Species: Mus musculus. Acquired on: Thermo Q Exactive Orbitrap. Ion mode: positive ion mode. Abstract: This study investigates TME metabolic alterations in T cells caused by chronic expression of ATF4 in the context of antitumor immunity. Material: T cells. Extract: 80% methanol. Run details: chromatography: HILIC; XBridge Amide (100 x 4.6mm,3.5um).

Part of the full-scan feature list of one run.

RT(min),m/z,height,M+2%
25.60,307.176,2.1e4,-
25.60,174.123,1.9e4,-
25.61,249.171,2.1e4,-
25.62,124.083,4.1e4,-
25.63,83.069,1.1e5,-
25.63,150.102,4.2e4,-
25.63,150.128,3.6e4,-
25.63,83.041,3.1e4,-
25.63,175.123,1.9e4,-
25.64,133.105,5.0e5,-
25.65,191.101,1.9e4,-
25.66,156.042,2.5e4,-
25.67,421.317,9.0e4,-
25.67,132.097,8.7e4,-
25.67,132.113,2.6e4,-
25.67,164.082,2.3e4,-
25.67,314.160,1.8e4,-
25.68,376.258,1.3e5,-
25.68,768.535,6.6e4,-
25.68,407.301,5.2e4,-
25.68,414.215,4.2e4,-
25.68,289.186,2.2e4,-
25.68,187.107,2.0e4,-
25.70,83.140,1.9e4,-
25.71,83.052,9.5e4,-
25.71,154.108,2.8e4,-
25.72,118.091,2.8e4,-
25.72,307.176,2.1e4,-
25.73,214.155,1.8e4,-
25.74,168.123,2.1e4,-
25.74,225.134,2.0e4,-
25.75,202.108,2.1e4,-
25.76,132.111,2.1e4,-
25.78,132.097,9.8e4,-
25.78,421.316,8.1e4,-
25.78,132.120,3.2e4,-
25.79,124.083,5.1e4,-
25.79,124.082,4.4e4,-
25.79,133.107,2.3e4,-
25.79,249.171,2.1e4,-
25.80,175.123,2.1e4,-
25.80,174.124,1.9e4,-
25.80,208.144,1.9e4,-
25.83,82.048,5.0e5,-
25.85,148.112,1.9e4,-
25.86,132.097,1.0e5,-
25.86,376.258,6.5e4,-
25.86,230.130,2.0e4,-
25.88,81.053,3.4e4,-
25.88,95.071,2.0e4,-
25.92,84.057,3.7e5,-
